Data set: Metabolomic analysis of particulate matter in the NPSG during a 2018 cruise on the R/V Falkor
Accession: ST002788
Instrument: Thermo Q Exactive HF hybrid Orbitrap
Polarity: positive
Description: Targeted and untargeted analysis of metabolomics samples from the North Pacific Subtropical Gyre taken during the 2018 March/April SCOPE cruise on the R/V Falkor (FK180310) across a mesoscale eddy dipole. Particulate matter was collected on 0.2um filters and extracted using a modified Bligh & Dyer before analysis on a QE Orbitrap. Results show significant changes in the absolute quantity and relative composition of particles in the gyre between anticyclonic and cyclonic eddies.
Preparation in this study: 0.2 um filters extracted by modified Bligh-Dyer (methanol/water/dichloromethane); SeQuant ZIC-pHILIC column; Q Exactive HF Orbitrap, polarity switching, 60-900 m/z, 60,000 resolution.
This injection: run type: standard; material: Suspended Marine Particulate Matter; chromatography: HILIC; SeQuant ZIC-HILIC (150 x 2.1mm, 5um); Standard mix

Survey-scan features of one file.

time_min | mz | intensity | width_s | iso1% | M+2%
16.68 | 105.066 | 3.7e4 | 34 | - | -
16.68 | 100.040 | 3.5e4 | 13 | - | -
16.68 | 127.017 | 3.4e4 | 14 | - | -
16.70 | 191.957 | 4.3e4 | 35 | - | -
16.70 | 227.024 | 3.5e4 | 29 | - | -
16.70 | 198.996 | 3.3e4 | 11 | - | -
16.71 | 172.133 | 3.6e4 | 39 | - | -
16.73 | 112.087 | 5.5e4 | 10 | - | -
16.74 | 138.066 | 4.0e4 | 17 | - | -
16.76 | 237.911 | 4.4e4 | 54 | - | -
16.76 | 288.180 | 4.3e4 | 102 | - | -
16.76 | 108.056 | 3.9e4 | 36 | - | -
16.76 | 271.154 | 3.5e4 | 39 | - | -
16.76 | 169.133 | 3.4e4 | 10 | - | -
16.76 | 163.133 | 3.3e4 | 24 | - | -
16.77 | 183.032 | 6.7e4 | 44 | - | -
16.79 | 331.962 | 3.9e4 | 20 | - | -
16.79 | 102.029 | 3.4e4 | 43 | - | -
16.80 | 227.304 | 4.0e4 | 14 | - | -
16.82 | 112.087 | 4.7e4 | 16 | - | -
16.82 | 145.028 | 4.0e4 | 49 | - | -
16.82 | 223.133 | 3.3e4 | 9 | - | -
16.83 | 167.093 | 3.6e4 | 15 | - | -
16.83 | 108.081 | 3.3e4 | 8 | - | -
16.85 | 228.232 | 4.1e4 | 5 | - | -
16.85 | 167.154 | 3.9e4 | 61 | - | -
16.85 | 264.144 | 3.8e4 | 5 | - | -
16.85 | 218.139 | 3.6e4 | 75 | - | -
16.85 | 93.041 | 3.4e4 | 4 | - | -
16.86 | 96.056 | 3.9e4 | 30 | - | -
16.88 | 127.076 | 9.2e4 | 43 | - | -
16.88 | 246.170 | 4.3e4 | 40 | - | -
16.89 | 123.964 | 9.0e4 | 213 | - | -
16.89 | 229.016 | 3.9e4 | 22 | - | -
16.89 | 276.181 | 3.7e4 | 65 | - | -
16.89 | 249.185 | 3.4e4 | 27 | - | -
16.91 | 223.097 | 5.2e4 | 92 | - | -
16.91 | 149.060 | 4.7e4 | 101 | - | -
16.91 | 277.199 | 3.7e4 | 39 | - | -
16.92 | 186.112 | 4.6e4 | 65 | - | -
16.92 | 283.154 | 3.9e4 | 54 | - | -
16.92 | 244.155 | 3.7e4 | 73 | - | -
16.92 | 154.948 | 3.4e4 | 13 | - | -
16.94 | 174.112 | 4.1e4 | 10 | - | -
16.94 | 169.134 | 3.5e4 | 7 | - | -
16.96 | 74.033 | 5.2e4 | 71 | - | -
16.96 | 156.102 | 3.7e4 | 25 | - | -
16.96 | 170.089 | 3.4e4 | 30 | - | -
16.97 | 172.133 | 3.8e4 | 12 | - | -
16.99 | 71.030 | 4.2e4 | 6 | - | -
16.99 | 330.965 | 4.0e4 | 16 | - | -
17.00 | 648.885 | 3.7e4 | 10 | - | -
17.00 | 603.894 | 3.4e4 | 40 | - | -
17.02 | 392.228 | 4.1e4 | 108 | - | -
17.02 | 128.082 | 4.1e4 | 100 | - | -
17.02 | 455.962 | 3.9e4 | 71 | - | -
17.02 | 135.117 | 3.8e4 | 89 | - | -
17.02 | 136.076 | 3.4e4 | 10 | - | -
17.03 | 284.295 | 3.9e4 | 20 | - | -
17.03 | 278.212 | 3.7e4 | 32 | - | -
17.06 | 274.165 | 4.2e4 | 42 | - | -
17.06 | 138.066 | 3.9e4 | 55 | - | -
17.06 | 117.091 | 3.8e4 | 81 | - | -
17.06 | 214.971 | 3.8e4 | 10 | - | -
17.06 | 199.181 | 3.5e4 | 36 | - | -
17.08 | 256.264 | 5.0e4 | 75 | - | -
17.08 | 280.999 | 3.4e4 | 15 | - | -
17.09 | 127.075 | 7.4e4 | 14 | - | -
17.09 | 95.050 | 7.3e4 | 105 | - | -
17.11 | 71.030 | 4.8e4 | 17 | - | -
17.11 | 130.098 | 4.4e4 | 39 | - | -
17.11 | 255.123 | 4.0e4 | 8 | - | -
17.12 | 122.547 | 9.5e4 | 15 | - | -
17.12 | 152.047 | 5.4e4 | 26 | - | -
17.14 | 264.144 | 3.8e4 | 43 | - | -
17.14 | 111.067 | 3.8e4 | 152 | - | -
17.14 | 410.971 | 3.4e4 | 13 | - | -
17.15 | 128.071 | 3.5e4 | 41 | - | -
17.15 | 115.095 | 3.5e4 | 29 | - | -
17.17 | 202.040 | 4.4e4 | 57 | - | -
17.18 | 112.087 | 4.6e4 | 12 | - | -
17.18 | 605.893 | 3.5e4 | 7 | - | -
17.18 | 396.037 | 3.5e4 | 34 | - | -
17.20 | 161.096 | 3.9e4 | 101 | - | -
17.20 | 115.123 | 3.4e4 | 31 | - | -
17.21 | 140.082 | 6.3e4 | 31 | - | -
17.21 | 241.004 | 4.4e4 | 38 | - | -
17.21 | 253.144 | 3.9e4 | 110 | - | -
17.21 | 152.107 | 3.3e4 | 26 | - | -
17.23 | 225.037 | 3.9e4 | 9 | - | -
17.26 | 127.076 | 7.7e4 | 28 | - | -
17.27 | 156.983 | 1.3e5 | 551 | - | -
17.27 | 192.138 | 4.6e4 | 140 | - | -
17.29 | 183.994 | 4.9e4 | 51 | - | -
17.30 | 480.940 | 3.7e4 | 57 | - | -
17.30 | 274.165 | 3.4e4 | 14 | - | -
17.30 | 112.086 | 3.4e4 | 10 | - | -
17.32 | 140.082 | 5.6e4 | 7 | - | -
17.33 | 227.302 | 3.6e4 | 22 | - | -
17.36 | 605.892 | 3.4e4 | 23 | - | -
